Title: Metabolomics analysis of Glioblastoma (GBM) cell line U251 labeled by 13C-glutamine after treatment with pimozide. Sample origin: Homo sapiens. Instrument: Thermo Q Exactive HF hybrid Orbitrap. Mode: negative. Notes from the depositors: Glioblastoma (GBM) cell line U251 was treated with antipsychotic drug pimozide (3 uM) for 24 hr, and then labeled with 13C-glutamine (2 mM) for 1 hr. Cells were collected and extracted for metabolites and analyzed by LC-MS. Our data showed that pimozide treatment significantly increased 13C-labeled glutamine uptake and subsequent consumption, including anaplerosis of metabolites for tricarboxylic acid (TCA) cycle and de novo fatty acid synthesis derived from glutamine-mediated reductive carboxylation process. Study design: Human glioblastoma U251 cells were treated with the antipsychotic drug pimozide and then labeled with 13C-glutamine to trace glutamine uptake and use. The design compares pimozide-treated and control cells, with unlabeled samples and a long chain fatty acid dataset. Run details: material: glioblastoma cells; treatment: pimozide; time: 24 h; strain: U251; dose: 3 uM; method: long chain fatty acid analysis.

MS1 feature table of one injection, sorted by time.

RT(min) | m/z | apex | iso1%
10.81 | 358.260 | 5.8e4 | -
10.81 | 270.216 | 1.1e5 | -
10.81 | 511.351 | 2.2e5 | 29
10.81 | 590.348 | 6.1e4 | -
10.82 | 493.305 | 1.5e5 | 31
10.83 | 391.192 | 1.4e5 | -
10.83 | 329.155 | 2.1e5 | -
10.83 | 359.207 | 1.1e5 | -
10.84 | 375.161 | 1.1e5 | 27
10.84 | 597.298 | 1.1e5 | -
10.84 | 287.223 | 8.5e4 | -
10.84 | 220.960 | 5.9e4 | -
10.84 | 405.207 | 1.6e5 | 26
10.84 | 548.291 | 9.7e4 | -
10.84 | 360.222 | 5.9e4 | -
10.84 | 549.329 | 6.3e4 | -
10.85 | 323.169 | 8.5e4 | -
10.85 | 615.056 | 6.6e4 | -
10.85 | 402.360 | 3.7e5 | 25
10.85 | 581.313 | 7.2e4 | -
10.85 | 491.362 | 8.4e4 | -
10.85 | 339.182 | 7.8e4 | -
10.85 | 709.047 | 6.1e4 | -
10.85 | 389.347 | 1.6e5 | -
10.85 | 637.005 | 8.3e4 | -
10.85 | 416.375 | 7.1e4 | -
10.86 | 249.150 | 9.0e4 | -
10.86 | 481.258 | 3.4e5 | 25
10.86 | 725.041 | 6.1e4 | -
10.86 | 581.020 | 6.0e4 | -
10.86 | 727.034 | 6.0e4 | -
10.86 | 741.046 | 5.9e4 | -
10.86 | 764.352 | 1.0e5 | 63
10.86 | 751.338 | 7.0e4 | -
10.86 | 610.375 | 6.5e4 | -
10.87 | 535.315 | 1.2e5 | -
10.87 | 638.279 | 2.1e5 | -
10.87 | 506.324 | 1.3e5 | -
10.87 | 549.015 | 7.0e4 | -
10.87 | 635.340 | 5.8e4 | -
10.87 | 531.022 | 5.6e4 | -
10.87 | 648.351 | 2.6e5 | 35
10.87 | 750.337 | 1.4e5 | -
10.87 | 662.365 | 1.1e5 | 38
10.87 | 556.317 | 9.0e4 | 36
10.87 | 563.348 | 3.2e5 | 30
10.87 | 669.013 | 7.8e4 | -
10.88 | 451.246 | 1.5e5 | -
10.88 | 437.025 | 5.6e4 | -
10.88 | 448.248 | 8.2e4 | -
10.88 | 600.253 | 5.9e4 | -
10.88 | 634.335 | 1.6e5 | -
10.88 | 619.020 | 1.2e5 | -
10.88 | 578.221 | 1.0e5 | -
10.88 | 597.011 | 6.7e4 | -
10.88 | 675.045 | 6.7e4 | -
10.88 | 645.037 | 6.3e4 | -
10.88 | 609.201 | 5.7e4 | -
10.88 | 723.042 | 5.7e4 | -
10.88 | 409.237 | 7.1e4 | -
10.88 | 615.005 | 6.3e4 | -
10.89 | 438.299 | 8.7e4 | -
10.89 | 747.044 | 6.3e4 | -
10.89 | 560.297 | 1.1e5 | 19
10.89 | 663.025 | 6.7e4 | -
10.89 | 681.022 | 5.8e4 | -
10.89 | 743.033 | 5.5e4 | -
10.89 | 359.244 | 6.7e4 | -
10.89 | 563.037 | 6.0e4 | -
10.89 | 469.257 | 9.1e4 | -
10.90 | 596.194 | 2.5e5 | 38
10.90 | 404.151 | 1.0e5 | -
10.90 | 480.345 | 9.0e4 | 23
10.90 | 493.350 | 8.3e4 | -
10.90 | 502.294 | 3.6e5 | 31
10.90 | 700.387 | 1.1e5 | 36
10.90 | 721.230 | 6.8e4 | -
10.90 | 713.399 | 3.5e5 | 39
10.90 | 466.331 | 1.2e5 | -
10.90 | 622.372 | 1.2e5 | 41
10.90 | 416.996 | 6.1e4 | -
10.90 | 481.303 | 6.0e4 | -
10.91 | 699.383 | 3.1e5 | -
10.91 | 624.314 | 8.3e4 | -
10.91 | 733.031 | 5.9e4 | -
10.91 | 586.238 | 5.6e4 | -
10.91 | 689.293 | 6.7e4 | -
10.91 | 679.020 | 5.9e4 | -
10.91 | 777.321 | 3.5e5 | 55
10.91 | 566.162 | 6.4e4 | -
10.91 | 653.293 | 2.6e5 | -
10.91 | 291.160 | 1.5e5 | -
10.91 | 672.218 | 1.2e5 | 21
10.91 | 255.197 | 9.2e4 | -
10.91 | 703.310 | 8.6e4 | 31
10.91 | 709.041 | 6.4e4 | -
10.92 | 502.148 | 3.1e5 | 31
10.92 | 640.280 | 9.3e4 | -
10.92 | 530.279 | 6.8e4 | -
10.92 | 629.019 | 6.3e4 | -
10.92 | 555.007 | 5.9e4 | -
10.92 | 534.155 | 5.8e4 | -
10.92 | 677.040 | 5.8e4 | -
10.92 | 671.216 | 2.8e5 | -
10.92 | 663.023 | 5.6e4 | -
10.93 | 654.297 | 8.8e4 | -
10.93 | 563.034 | 5.8e4 | -
10.93 | 679.018 | 6.6e4 | -
10.94 | 605.005 | 6.2e4 | -
10.94 | 360.222 | 5.8e4 | -
10.94 | 639.278 | 2.9e5 | -
10.94 | 291.200 | 1.5e5 | -
10.94 | 460.284 | 1.2e5 | 21
10.94 | 508.754 | 8.4e4 | -
10.94 | 583.334 | 7.6e4 | -
10.94 | 585.016 | 5.8e4 | -
10.95 | 649.354 | 1.7e5 | 35
10.95 | 605.365 | 1.7e5 | -
10.95 | 558.318 | 6.0e4 | -
10.95 | 507.328 | 8.3e4 | -
10.95 | 575.293 | 7.8e4 | -
10.95 | 663.369 | 7.3e4 | -
10.95 | 547.012 | 6.4e4 | -
10.95 | 234.150 | 6.4e4 | -
10.95 | 549.016 | 7.1e4 | -
10.95 | 561.271 | 5.8e4 | -
10.96 | 506.325 | 2.9e5 | -
10.96 | 485.216 | 1.0e5 | -
10.96 | 599.015 | 6.1e4 | -
10.96 | 618.325 | 6.1e4 | -
10.96 | 662.366 | 2.2e5 | -
10.96 | 563.034 | 6.9e4 | -
10.96 | 509.257 | 5.8e4 | -
10.96 | 281.249 | 5.6e4 | -
10.96 | 634.335 | 3.0e5 | 40
10.96 | 610.374 | 1.4e5 | 37
10.96 | 556.317 | 1.8e5 | -
10.96 | 382.166 | 1.7e5 | -
10.96 | 615.049 | 6.7e4 | -
10.96 | 503.261 | 6.3e4 | -
10.96 | 677.036 | 5.8e4 | -
10.97 | 630.343 | 2.9e5 | 35
10.97 | 438.299 | 2.0e5 | 26
10.97 | 631.021 | 7.5e4 | -
10.97 | 511.350 | 9.4e4 | -
10.97 | 433.141 | 6.0e4 | -
10.97 | 493.351 | 9.4e4 | 17
10.98 | 510.284 | 3.8e5 | -
10.98 | 584.357 | 1.9e5 | 33
10.98 | 598.373 | 1.4e5 | 37
10.98 | 640.330 | 1.2e5 | 45
10.98 | 654.346 | 7.5e4 | 28
10.98 | 188.972 | 5.7e4 | -
10.98 | 492.346 | 3.1e5 | -
10.98 | 285.244 | 7.4e4 | -
10.98 | 378.233 | 8.1e4 | -
10.98 | 313.166 | 6.3e4 | -
10.98 | 581.024 | 6.0e4 | -
10.99 | 663.030 | 6.4e4 | -
10.99 | 436.284 | 3.7e5 | 27
11.00 | 293.212 | 6.7e4 | -
11.00 | 340.250 | 1.8e5 | 23
11.00 | 596.293 | 2.9e5 | -
11.00 | 534.283 | 6.8e4 | -
11.01 | 461.327 | 2.6e5 | 30
11.01 | 475.343 | 2.4e5 | 36
11.01 | 313.164 | 6.9e4 | -
11.01 | 455.014 | 6.7e4 | -
11.01 | 614.348 | 1.5e5 | 35
11.01 | 329.156 | 6.8e4 | -
11.01 | 437.025 | 6.0e4 | -
11.02 | 628.365 | 1.0e5 | -
11.02 | 570.377 | 7.6e4 | -
11.02 | 325.238 | 6.3e4 | -
11.02 | 501.035 | 5.8e4 | -
11.02 | 608.355 | 3.1e5 | -
11.02 | 516.321 | 9.2e4 | -
11.02 | 385.260 | 9.1e4 | -
11.02 | 337.203 | 7.1e4 | -
11.02 | 594.339 | 1.8e5 | 30
11.02 | 622.370 | 1.2e5 | 39
11.02 | 529.360 | 7.6e4 | -
11.02 | 599.282 | 6.8e4 | -
11.03 | 383.208 | 8.9e4 | -
11.03 | 524.340 | 7.3e4 | -
11.03 | 281.157 | 1.6e5 | 11
11.03 | 760.519 | 1.4e5 | 45
11.03 | 609.359 | 1.0e5 | -
11.03 | 523.350 | 3.6e5 | 23
11.03 | 466.329 | 2.2e5 | 29
11.03 | 267.197 | 1.7e5 | -
11.03 | 790.532 | 7.6e4 | -
11.03 | 633.306 | 9.3e4 | -
11.03 | 741.059 | 1.6e5 | 39
11.03 | 765.037 | 5.8e4 | -
11.04 | 343.171 | 2.2e5 | 30
11.04 | 711.024 | 7.2e4 | -
11.04 | 755.070 | 6.5e4 | -
11.04 | 509.279 | 2.5e5 | -
11.04 | 739.053 | 5.9e4 | -
